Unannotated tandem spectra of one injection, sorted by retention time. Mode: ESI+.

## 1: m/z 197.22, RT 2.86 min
83.093/71,109.123/83,125.006/131,127.101/186,135.148/136,137.124/298,139.024/651,151.106/135,152.912/122,157.087/51,
165.080/1000,169.186/54,178.971/551,180.157/86

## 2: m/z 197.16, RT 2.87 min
62.992/22,123.132/163,126.077/29,126.913/29,135.095/86,136.894/238,138.035/123,139.119/1000,155.043/31,157.054/71,
164.050/43,165.105/693,167.174/59,179.211/500

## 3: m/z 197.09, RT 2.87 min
63.020/80,80.915/43,109.093/39,112.127/42,122.129/56,123.099/329,125.104/59,126.914/34,129.136/140,135.181/314,
137.171/353,139.102/1000,141.157/205,153.158/199,155.049/88,161.158/136,165.133/892,169.069/99,180.026/65,182.099/201

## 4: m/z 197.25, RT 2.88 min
62.980/47,123.123/301,125.033/26,127.133/28,128.893/109,137.072/453,139.001/1000,143.101/58,148.171/54,152.994/81,
155.195/56,156.891/326,163.079/153,165.104/970,169.181/195,179.184/759,184.217/77

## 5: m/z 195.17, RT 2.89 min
88.922/44,107.023/64,111.135/78,131.026/205,135.134/904,137.001/216,139.102/94,149.110/82,150.894/83,163.123/613,
164.956/30,167.113/387,177.055/1000,177.970/44,180.190/65

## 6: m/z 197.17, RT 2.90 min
80.982/32,86.062/30,107.125/81,108.003/91,121.058/87,128.867/27,139.099/1000,147.032/156,151.049/300,154.050/22,
155.045/76,157.047/224,161.194/92,165.022/811,166.194/120,169.048/50,179.129/503

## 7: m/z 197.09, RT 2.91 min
79.989/39,80.984/129,107.016/62,123.055/77,125.096/134,137.007/490,139.128/891,147.061/81,150.931/103,152.823/66,
155.136/62,163.153/51,165.147/1000,168.975/98,179.036/969

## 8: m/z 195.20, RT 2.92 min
76.884/60,107.017/163,119.109/122,123.137/103,130.987/395,133.160/220,135.009/1000,137.018/86,149.079/71,151.050/155,
152.142/93,153.055/124,163.120/900,167.154/396,177.171/862,179.204/45,180.086/35

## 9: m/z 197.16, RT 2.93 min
62.943/121,80.992/80,94.968/63,122.006/31,123.114/76,125.046/102,126.832/46,129.042/26,134.030/68,135.012/148,
139.085/1000,154.154/33,155.053/58,156.962/98,165.213/891,167.141/136,169.197/227,179.111/718

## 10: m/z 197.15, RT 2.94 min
62.935/36,81.024/54,97.089/54,109.058/146,123.115/314,125.029/289,128.164/115,137.080/199,139.067/1000,158.032/88,
165.126/978,169.092/66,179.171/789,180.086/157,182.232/83

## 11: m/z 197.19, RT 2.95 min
98.047/38,123.084/262,136.999/28,139.145/1000,141.086/49,147.051/59,154.193/44,155.184/67,157.151/186,161.012/62,
169.176/202,170.059/102,178.994/461

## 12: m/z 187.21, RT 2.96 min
102.946/47,117.067/79,128.999/945,130.150/159,131.152/344,137.031/63,155.014/1000,159.091/443,169.134/487,170.138/108,
172.156/291

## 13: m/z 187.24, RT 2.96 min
103.003/226,109.039/67,118.983/116,128.071/271,129.049/654,137.149/183,145.144/178,154.997/1000,157.088/203,158.001/108,
159.206/462,168.973/188,170.213/73

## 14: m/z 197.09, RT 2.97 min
63.021/98,80.973/45,94.903/114,123.123/157,125.050/179,127.168/38,128.896/91,133.144/40,135.121/342,139.142/891,
143.020/40,153.125/295,155.014/191,157.197/43,161.194/140,165.158/1000,169.106/31,179.145/316

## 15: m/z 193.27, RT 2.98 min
92.979/24,133.049/240,135.143/1000,137.027/81,151.123/194,157.151/38,161.193/386,163.195/100,165.024/176,166.215/33,
175.101/187,176.139/61,177.086/67,185.844/102

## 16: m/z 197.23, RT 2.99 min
80.914/24,96.940/61,108.994/61,111.093/50,119.113/58,123.114/114,128.918/67,135.078/26,136.985/357,138.945/1000,
151.078/77,154.993/38,157.005/190,161.100/24,162.155/93,165.121/919,167.021/117,179.142/591

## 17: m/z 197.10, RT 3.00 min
62.940/51,77.104/32,81.040/34,86.035/67,109.124/101,111.134/165,116.940/21,118.967/111,123.101/240,125.128/55,
128.911/67,135.061/167,136.987/249,139.164/1000,153.036/45,161.102/151,165.076/705,169.174/84,179.170/626,180.043/56,
182.092/63

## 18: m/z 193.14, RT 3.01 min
108.082/117,131.170/123,133.088/239,135.045/1000,147.132/255,149.091/179,150.969/208,161.010/205,164.990/470,175.215/288,
176.216/87,178.033/104,179.122/124

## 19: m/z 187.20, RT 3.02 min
113.050/117,126.960/45,129.073/1000,131.108/113,151.095/100,155.029/407,159.093/313,169.111/240

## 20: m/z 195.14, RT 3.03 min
89.049/91,109.090/299,116.943/115,121.162/257,131.016/165,135.063/838,136.991/571,139.121/236,150.969/69,152.949/92,
155.023/179,163.137/1000,167.170/415,177.106/458,180.134/301

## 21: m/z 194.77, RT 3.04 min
82.981/105,106.098/88,107.129/226,111.139/187,119.152/66,122.125/91,131.134/75,134.963/1000,136.137/272,146.970/127,
151.092/407,152.040/149,153.053/175,158.056/66,162.154/387,163.042/879,165.130/141,166.085/212,167.071/455,176.022/71,
177.119/876,179.931/40

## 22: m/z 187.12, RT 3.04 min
111.088/63,114.922/153,123.120/47,125.105/222,127.021/209,129.058/1000,130.072/75,142.161/390,143.009/92,155.110/886,
169.078/605

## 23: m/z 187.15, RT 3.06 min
68.088/71,107.078/82,127.131/80,128.990/1000,142.999/285,145.116/134,153.179/143,154.883/618,169.054/294

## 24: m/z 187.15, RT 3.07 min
79.015/48,99.124/181,110.930/60,123.044/94,127.141/171,128.875/1000,137.166/87,139.182/148,149.053/44,155.063/660,
169.028/273,172.053/59

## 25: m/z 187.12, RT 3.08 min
72.918/58,91.083/47,99.095/292,127.010/68,129.108/1000,143.157/583,144.908/154,151.022/143,155.083/717,158.817/63

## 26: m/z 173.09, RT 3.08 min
75.060/79,80.910/52,128.880/44,131.144/396,137.029/114,141.154/1000,143.125/48,145.008/254,155.133/419,166.159/354

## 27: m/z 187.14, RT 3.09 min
94.994/90,126.954/381,128.982/610,131.004/90,136.974/112,141.162/116,155.119/1000,167.016/132,169.141/184,172.168/123

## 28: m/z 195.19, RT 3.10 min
67.012/114,93.001/57,94.981/88,108.985/110,116.919/30,120.848/135,123.160/112,135.138/687,137.106/167,149.124/60,
151.089/151,163.057/1000,167.105/118,177.188/351

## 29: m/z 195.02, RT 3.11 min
90.921/37,117.042/36,121.077/189,122.911/28,130.954/158,135.112/1000,137.111/194,139.145/72,152.157/202,153.155/237,
165.092/56,166.870/184,168.176/216,177.168/604,178.108/23

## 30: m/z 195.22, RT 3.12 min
66.907/44,95.009/110,123.050/157,131.104/189,133.052/58,134.993/1000,137.101/348,145.825/117,150.904/408,152.202/119,
163.066/724,165.202/62,177.067/335

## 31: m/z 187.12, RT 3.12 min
90.955/84,122.863/66,127.068/125,129.063/377,137.126/110,143.176/35,144.154/171,151.086/89,153.071/36,155.128/1000,
172.794/118

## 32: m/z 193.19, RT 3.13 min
77.046/47,97.084/68,109.021/114,114.966/25,128.979/74,135.071/1000,138.177/41,149.144/100,150.095/143,150.935/33,
152.028/100,161.175/594,165.184/125,175.025/230,175.971/93

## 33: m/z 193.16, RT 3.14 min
83.084/27,135.014/1000,137.161/78,155.173/25,161.162/268,163.850/37,165.129/186,175.142/240,176.045/43,184.165/30

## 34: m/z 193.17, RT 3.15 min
83.107/51,93.073/44,108.013/115,117.141/48,119.031/126,124.995/132,131.136/55,133.073/655,134.961/1000,137.178/99,
147.156/198,149.929/91,151.046/51,161.143/654,175.204/215,176.155/119

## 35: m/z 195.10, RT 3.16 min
105.110/98,108.868/57,121.143/309,125.089/171,135.006/560,151.145/492,153.193/341,163.065/626,177.225/1000

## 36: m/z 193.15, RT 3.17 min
76.945/45,103.028/45,105.078/162,108.080/83,120.126/115,132.026/45,133.143/287,135.070/1000,145.072/76,147.067/166,
149.138/234,160.987/372,163.066/89,165.204/543,175.072/404,176.213/70

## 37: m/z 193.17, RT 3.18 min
108.015/85,109.138/63,120.124/106,130.936/32,133.162/128,135.111/1000,137.174/45,146.965/46,149.018/43,150.096/54,
151.113/73,161.173/335,162.954/133,164.071/35,165.141/57,175.207/564

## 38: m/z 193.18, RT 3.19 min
107.038/62,107.914/142,119.119/57,121.072/88,129.097/139,133.028/455,134.998/1000,149.026/148,161.068/427,162.120/33,
175.164/890

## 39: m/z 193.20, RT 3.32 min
80.978/35,107.959/49,122.128/55,131.147/87,133.072/101,135.080/1000,137.023/32,138.002/111,146.020/46,147.099/96,
149.052/366,151.160/390,157.204/76,162.154/89,165.090/979,173.128/85

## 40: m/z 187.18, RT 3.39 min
81.002/70,85.013/92,95.065/27,111.033/25,115.127/31,128.095/95,129.026/1000,143.033/98,144.036/60,155.143/395,
157.173/65,168.960/380

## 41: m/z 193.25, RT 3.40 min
93.023/43,105.124/33,107.040/128,109.038/56,122.081/62,129.084/120,134.967/1000,137.168/64,148.036/61,149.104/63,
150.961/349,161.058/746,162.080/78,165.117/267,175.111/840

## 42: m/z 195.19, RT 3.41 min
89.078/53,94.936/94,121.058/103,127.127/41,133.139/101,135.062/748,137.008/465,139.136/90,149.008/139,152.962/65,
163.122/1000,167.100/57,177.138/546

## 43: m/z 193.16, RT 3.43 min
101.034/35,104.953/22,108.073/85,121.076/144,123.059/39,132.900/63,134.999/1000,147.191/67,161.137/132,175.073/102

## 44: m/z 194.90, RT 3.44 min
88.021/83,89.108/75,110.107/102,112.146/87,121.080/166,124.133/30,131.035/38,135.060/581,136.017/146,137.050/224,
148.117/24,150.926/130,159.160/53,163.014/1000,165.014/169,167.138/222,177.057/810,186.119/118

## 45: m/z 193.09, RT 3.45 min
63.006/29,118.965/27,122.960/40,133.132/156,135.120/1000,147.162/74,148.927/48,151.189/98,160.151/45,161.184/208,
165.091/27,168.978/23,175.132/311,178.152/58,178.884/38

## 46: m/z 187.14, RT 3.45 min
106.074/32,109.124/154,128.940/804,143.157/35,151.026/120,155.072/1000,159.201/264,169.129/454

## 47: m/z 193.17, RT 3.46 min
64.906/63,83.101/31,117.037/41,119.007/31,133.147/322,135.087/1000,136.998/94,151.068/159,161.146/396,163.140/74,
174.986/672,178.156/33

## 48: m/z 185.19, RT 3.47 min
84.059/21,96.943/82,111.042/69,124.060/24,125.131/152,128.995/84,143.063/53,144.940/61,153.085/1000,167.187/839

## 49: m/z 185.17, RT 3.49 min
77.042/55,88.973/27,97.001/65,108.988/42,127.138/82,129.089/61,145.000/192,153.160/1000,157.047/180,167.162/711,
169.941/54

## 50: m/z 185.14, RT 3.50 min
125.043/52,135.039/80,145.025/37,153.129/1000,156.866/199,167.112/557

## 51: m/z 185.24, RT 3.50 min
116.977/42,143.026/32,144.943/46,153.005/1000,157.043/110,167.099/792,170.168/36,171.051/54

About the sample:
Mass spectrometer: LTQ XL
Study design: Solid-phase extracts of marine dissolved organic matter from seawater collected at a pier were analysed by mass spectrometry. The runs are test injections of the extracts plus a methanol blank, with no experimental comparison.
Run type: blank
Method: LTQ XL
Title: SIO Pierwater Marine DOM extract by PPL Resin
Accession: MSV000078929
